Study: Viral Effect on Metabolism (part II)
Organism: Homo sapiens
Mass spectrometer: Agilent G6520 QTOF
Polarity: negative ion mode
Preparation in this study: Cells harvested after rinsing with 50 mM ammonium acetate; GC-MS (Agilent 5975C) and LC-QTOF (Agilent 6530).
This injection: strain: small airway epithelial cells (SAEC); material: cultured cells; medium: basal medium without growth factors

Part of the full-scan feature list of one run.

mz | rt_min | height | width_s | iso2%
122.968 | 13.51 | 7.4e3 | 79 | -
247.048 | 13.61 | 4.5e3 | 81 | -
416.269 | 13.69 | 4.2e3 | 79 | -
96.970 | 13.73 | 4.9e3 | 15 | -
182.058 | 13.73 | 4.6e3 | 14 | -
168.039 | 13.73 | 4.1e3 | 16 | -
176.045 | 13.83 | 8.4e3 | 82 | -
188.939 | 13.83 | 5.5e3 | 75 | -
275.123 | 13.99 | 8.9e3 | 13 | -
204.913 | 14.03 | 1.0e4 | 76 | -
274.103 | 14.06 | 4.5e3 | 11 | -
233.046 | 14.11 | 4.0e3 | 78 | -
982.996 | 14.14 | 2.9e4 | 4 | -
966.998 | 14.14 | 1.8e4 | 4 | -
982.018 | 14.14 | 1.4e4 | 1070 | -
1033.987 | 14.14 | 1.0e4 | 4 | -
955.973 | 14.14 | 6.1e3 | 4 | -
1040.038 | 14.14 | 5.6e3 | 5 | -
996.011 | 14.14 | 4.9e3 | 4 | -
1176.236 | 14.14 | 4.1e3 | 5 | -
138.941 | 14.18 | 1.1e4 | 78 | -
220.887 | 14.21 | 7.4e3 | 75 | -
175.043 | 14.49 | 6.4e4 | 154 | -
403.970 | 14.66 | 3.9e3 | 23 | -
381.987 | 14.69 | 6.5e3 | 22 | 21
387.995 | 14.69 | 4.9e3 | 22 | -
695.077 | 14.71 | 6.4e3 | 16 | 23
344.031 | 14.73 | 6.2e4 | 17 | 14
272.088 | 14.73 | 5.1e4 | 16 | 3
366.013 | 14.73 | 1.7e4 | 22 | -
673.095 | 14.73 | 1.5e4 | 14 | 23
657.121 | 14.73 | 1.2e4 | 14 | -
228.098 | 14.73 | 8.0e3 | 16 | -
160.007 | 14.73 | 4.8e3 | 15 | -
306.076 | 14.74 | 1.3e6 | 14 | 6
328.057 | 14.74 | 9.4e4 | 17 | 7
635.140 | 14.74 | 4.5e4 | 12 | 16
651.114 | 14.74 | 2.9e4 | 13 | 22
128.035 | 14.74 | 1.1e4 | 15 | -
288.065 | 14.74 | 7.5e3 | 14 | 8
260.088 | 14.74 | 5.3e3 | 15 | -
689.070 | 14.74 | 4.8e3 | 14 | 34
711.051 | 14.74 | 4.7e3 | 16 | 33
210.087 | 14.74 | 3.8e3 | 16 | -
143.046 | 14.76 | 1.3e4 | 14 | -
254.076 | 14.76 | 7.6e3 | 15 | -
177.038 | 14.78 | 5.5e3 | 26 | -
350.039 | 14.79 | 1.2e4 | 21 | -
248.974 | 14.93 | 1.4e4 | 21 | -
248.973 | 14.96 | 1.5e4 | 34 | -
172.036 | 15.01 | 2.8e4 | 10 | -
383.035 | 15.01 | 4.7e3 | 11 | -
173.034 | 15.01 | 4.2e3 | 11 | -
345.079 | 15.03 | 2.8e4 | 9 | 15
367.061 | 15.03 | 8.5e3 | 9 | 13
249.023 | 15.09 | 4.0e3 | 9 | -
247.049 | 15.16 | 4.1e3 | 28 | -
338.084 | 15.21 | 6.0e3 | 10 | -
204.913 | 15.28 | 6.8e3 | 64 | -
329.031 | 15.36 | 1.2e4 | 11 | -
188.056 | 15.43 | 3.2e4 | 9 | 2
174.042 | 15.46 | 1.4e4 | 9 | -
210.030 | 15.46 | 5.7e3 | 9 | -
232.011 | 15.48 | 4.5e3 | 9 | -
161.046 | 15.51 | 1.5e4 | 9 | -
353.048 | 15.53 | 6.7e3 | 14 | 11
129.019 | 15.54 | 3.9e3 | 8 | -
613.138 | 15.56 | 6.8e3 | 11 | 7
147.030 | 15.58 | 1.3e4 | 10 | -
115.004 | 15.63 | 2.8e4 | 11 | -
133.014 | 15.64 | 1.2e5 | 11 | 1
71.014 | 15.64 | 5.8e3 | 11 | -
154.993 | 15.66 | 3.7e3 | 9 | -
112.040 | 15.69 | 1.1e4 | 10 | -
188.980 | 15.69 | 4.2e3 | 14 | -
606.073 | 15.79 | 6.3e4 | 11 | 6
628.055 | 15.79 | 1.3e4 | 10 | 7
644.029 | 15.79 | 7.7e3 | 11 | 17
171.007 | 15.83 | 7.3e3 | 11 | -
229.012 | 15.83 | 5.7e3 | 11 | -
289.033 | 15.86 | 5.9e3 | 14 | -
265.042 | 15.89 | 4.9e4 | 12 | -
587.028 | 15.91 | 1.5e4 | 12 | 5
565.046 | 15.93 | 8.8e4 | 12 | 6
259.022 | 15.93 | 2.7e4 | 13 | -
603.002 | 15.93 | 9.0e3 | 12 | 15
145.015 | 15.93 | 5.0e3 | 22 | -
96.970 | 15.93 | 4.9e3 | 14 | -
118.943 | 15.98 | 4.7e3 | 10 | -
425.079 | 16.03 | 1.0e4 | 11 | -
322.043 | 16.03 | 4.6e3 | 13 | -
322.045 | 16.04 | 5.3e3 | 9 | -
664.116 | 16.04 | 4.9e3 | 10 | 10
323.028 | 16.19 | 8.5e3 | 11 | -
368.036 | 16.24 | 9.3e3 | 12 | -
346.055 | 16.26 | 7.8e4 | 11 | 2
384.011 | 16.26 | 5.9e3 | 10 | 13
187.001 | 16.34 | 1.9e4 | 13 | 3
353.027 | 16.34 | 1.9e4 | 10 | 4
202.975 | 16.34 | 9.3e3 | 13 | -
143.011 | 16.34 | 4.2e3 | 12 | -
165.019 | 16.36 | 7.0e5 | 17 | 1
121.030 | 16.36 | 6.7e5 | 18 | 1
77.040 | 16.36 | 4.3e4 | 18 | -
588.073 | 16.51 | 4.9e3 | 11 | -
604.067 | 16.59 | 4.7e3 | 11 | -
174.949 | 16.78 | 5.2e3 | 23 | -
305.067 | 16.84 | 5.3e3 | 12 | -
611.143 | 16.86 | 3.9e4 | 11 | 14
633.126 | 16.86 | 9.0e3 | 12 | 20
649.099 | 16.86 | 5.4e3 | 12 | 23
362.050 | 17.14 | 9.3e3 | 12 | -
581.368 | 17.24 | 4.5e3 | 416 | -
247.056 | 17.31 | 4.1e3 | 29 | -
304.078 | 17.53 | 5.1e3 | 9 | -
275.016 | 17.78 | 5.0e3 | 11 | -
197.040 | 17.83 | 7.4e4 | 11 | 2
116.025 | 17.83 | 9.7e3 | 11 | -
191.020 | 17.84 | 4.4e4 | 12 | -
422.086 | 17.84 | 4.7e3 | 11 | -
111.009 | 17.84 | 3.9e3 | 10 | -
579.026 | 17.99 | 3.5e4 | 10 | 6
601.007 | 17.99 | 6.6e3 | 11 | 8
402.010 | 18.36 | 7.4e3 | 10 | -
433.295 | 18.51 | 1.5e4 | 325 | -
402.994 | 18.63 | 1.2e4 | 11 | 6
426.021 | 18.74 | 1.3e5 | 11 | 3
448.002 | 18.74 | 1.8e4 | 11 | 5
441.039 | 18.74 | 1.3e4 | 11 | -
463.976 | 18.74 | 9.5e3 | 11 | 13
434.297 | 19.04 | 4.3e3 | 327 | -
407.279 | 19.09 | 1.0e4 | 257 | -
302.051 | 19.26 | 3.3e4 | 9 | 3
342.043 | 19.26 | 1.3e4 | 10 | 6
358.017 | 19.26 | 7.0e3 | 10 | 13
320.061 | 19.28 | 5.8e4 | 9 | 4
240.051 | 19.28 | 8.6e3 | 9 | -
338.988 | 19.36 | 2.3e4 | 11 | 5
360.970 | 19.38 | 5.5e3 | 11 | -
442.016 | 19.53 | 1.8e4 | 11 | -
275.220 | 19.74 | 8.8e3 | 214 | -
503.953 | 19.76 | 4.4e3 | 10 | -
233.046 | 19.78 | 3.8e3 | 283 | -
481.975 | 19.79 | 1.5e4 | 10 | -
172.958 | 19.81 | 2.9e4 | 193 | -
154.947 | 19.81 | 1.9e4 | 196 | -
232.924 | 19.81 | 7.3e3 | 130 | -
136.937 | 19.81 | 5.7e3 | 164 | -
482.960 | 19.88 | 2.5e4 | 11 | 5
504.937 | 19.88 | 8.0e3 | 12 | -
527.962 | 20.01 | 4.5e4 | 22 | -
549.944 | 20.03 | 8.1e3 | 22 | 14
134.047 | 20.04 | 4.4e3 | 23 | -
565.925 | 20.06 | 6.4e3 | 22 | 19
587.973 | 20.06 | 5.6e3 | 22 | 25
426.021 | 20.08 | 1.4e4 | 22 | -
505.987 | 20.09 | 1.3e5 | 22 | 4
543.942 | 20.09 | 1.1e4 | 22 | -
528.962 | 20.09 | 9.5e3 | 22 | -
516.973 | 20.09 | 4.3e3 | 18 | -
263.475 | 20.11 | 4.0e3 | 21 | -
529.958 | 20.13 | 5.8e3 | 22 | -
258.921 | 20.13 | 3.7e3 | 127 | -
122.041 | 20.31 | 7.9e3 | 6 | -
306.093 | 20.31 | 5.7e3 | 6 | -
258.935 | 20.31 | 4.1e3 | 5 | -
508.017 | 20.31 | 3.7e3 | 6 | -
165.030 | 20.33 | 9.7e4 | 6 | -
175.054 | 20.36 | 4.0e4 | 6 | 6
207.082 | 20.36 | 1.9e4 | 6 | -
232.938 | 20.36 | 7.3e3 | 6 | -
255.248 | 20.36 | 5.3e3 | 6 | -
407.301 | 20.38 | 1.0e4 | 6 | -
434.319 | 20.38 | 3.8e3 | 6 | -
306.076 | 20.43 | 4.8e3 | 234 | -
122.033 | 20.49 | 7.6e3 | 215 | -
166.023 | 20.66 | 9.0e3 | 160 | -
77.040 | 20.79 | 6.4e3 | 188 | -
138.941 | 20.84 | 3.8e3 | 207 | -
982.995 | 21.06 | 1.4e4 | 5 | 4
1033.988 | 21.06 | 8.2e3 | 5 | -
521.982 | 21.09 | 2.6e4 | 14 | 5
543.957 | 21.11 | 9.1e3 | 15 | 12
982.994 | 22.64 | 1.6e4 | 4 | 4
1033.988 | 22.64 | 8.6e3 | 4 | -
336.898 | 23.99 | 1.5e4 | 258 | -
116.962 | 24.21 | 4.6e3 | 389 | -
258.921 | 24.26 | 8.7e3 | 342 | -
337.897 | 24.27 | 4.1e3 | 256 | -
396.864 | 24.86 | 7.1e3 | 231 | -
335.901 | 25.09 | 3.7e3 | 255 | -
474.841 | 25.14 | 4.3e3 | 227 | -
194.939 | 25.39 | 5.9e3 | 346 | -
982.995 | 25.71 | 2.8e4 | 4 | -
1033.988 | 25.71 | 1.3e4 | 4 | -
1040.038 | 25.71 | 7.2e3 | 4 | -
955.972 | 25.71 | 6.1e3 | 4 | 46
1176.233 | 25.71 | 5.0e3 | 4 | -
996.008 | 25.71 | 3.8e3 | 4 | -
233.924 | 25.94 | 3.8e3 | 229 | -
